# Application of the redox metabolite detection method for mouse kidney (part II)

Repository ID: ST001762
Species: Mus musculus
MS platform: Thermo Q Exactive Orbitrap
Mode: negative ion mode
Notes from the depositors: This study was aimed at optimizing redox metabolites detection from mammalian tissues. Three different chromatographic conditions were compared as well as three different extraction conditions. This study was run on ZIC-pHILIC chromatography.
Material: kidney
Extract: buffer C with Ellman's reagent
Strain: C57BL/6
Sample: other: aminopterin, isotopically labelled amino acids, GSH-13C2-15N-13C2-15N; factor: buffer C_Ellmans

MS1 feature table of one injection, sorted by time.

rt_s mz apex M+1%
1169 453.850 1.8e5 -
1169 204.913 9.9e4 -
1170 825.732 2.1e5 -
1170 348.888 1.5e5 -
1170 613.301 1.4e5 -
1170 399.871 1.3e5 -
1170 951.192 1.0e5 -
1170 788.738 1.0e5 -
1170 664.783 9.8e4 -
1170 505.835 9.7e4 -
1172 771.747 5.8e5 -
1172 877.712 4.0e5 -
1172 789.408 2.8e5 -
1172 970.687 1.6e5 -
1172 878.214 1.2e5 -
1172 633.797 1.1e5 -
1173 767.418 2.0e5 -
1173 105.019 1.6e5 -
1173 732.094 1.6e5 -
1173 666.783 1.2e5 -
1173 410.960 1.2e5 -
1175 844.727 4.5e5 -
1175 944.026 2.0e5 -
1175 629.787 1.2e5 -
1176 84.009 9.7e5 -
1176 791.743 5.2e5 -
1176 873.382 3.5e5 -
1176 754.087 3.1e5 -
1176 141.981 1.7e5 -
1176 439.863 1.5e5 -
1176 792.246 1.5e5 -
1176 719.766 1.0e5 -
1177 683.443 1.8e5 -
1178 123.971 2.8e5 -
1178 838.061 2.4e5 -
1178 401.370 2.2e5 -
1178 335.900 2.0e5 -
1178 80.012 1.5e5 -
1178 185.971 1.1e5 -
1179 506.832 1.2e6 -
1179 665.780 8.5e5 -
1179 983.676 4.1e5 -
1179 732.094 2.0e5 -
1179 633.296 1.6e5 -
1179 122.963 1.5e5 -
1179 157.087 1.2e5 -
1179 82.975 1.2e5 -
1179 739.262 1.1e5 -
1179 166.054 1.0e5 -
1181 546.824 7.2e5 9
1181 559.815 6.6e5 -
1181 897.708 4.8e5 -
1181 908.706 3.3e5 -
1181 246.942 3.0e5 -
1181 966.016 2.3e5 -
1181 613.802 2.0e5 -
1181 931.696 1.4e5 -
1181 171.960 1.3e5 -
1181 686.280 1.3e5 -
1182 802.740 2.7e5 -
1182 895.372 2.3e5 -
1182 979.347 2.0e5 -
1182 666.282 1.7e5 -
1182 864.721 1.6e5 -
1182 894.705 1.2e5 -
1182 142.982 1.1e5 -
1183 336.900 1.3e5 -
1184 930.693 1.1e6 -
1184 685.778 6.3e5 17
1184 696.773 1.4e5 -
1184 576.803 1.2e5 -
1185 96.988 7.8e5 -
1185 738.760 6.4e5 -
1185 229.935 4.3e5 -
1185 860.052 3.1e5 -
1185 102.990 2.5e5 -
1185 266.929 2.3e5 -
1185 134.986 2.1e5 -
1185 526.828 2.0e5 -
1185 230.936 1.8e5 -
1185 484.850 1.6e5 -
1185 719.265 1.4e5 -
1185 648.120 1.3e5 -
1185 652.791 1.2e5 -
1185 133.087 1.0e5 -
1185 507.836 9.4e4 -
1187 632.795 7.0e5 -
1187 190.944 2.3e5 -
1187 970.686 1.5e5 -
1187 134.973 9.8e4 -
1188 200.957 3.7e5 -
1188 124.972 2.4e5 -
1188 402.872 1.3e5 -
1188 291.895 1.3e5 -
1188 394.851 9.7e4 -
1190 101.989 2.5e5 -
1190 272.921 2.4e5 -
1190 122.972 1.3e5 -
1190 167.961 9.6e4 -
1190 82.975 9.6e4 -
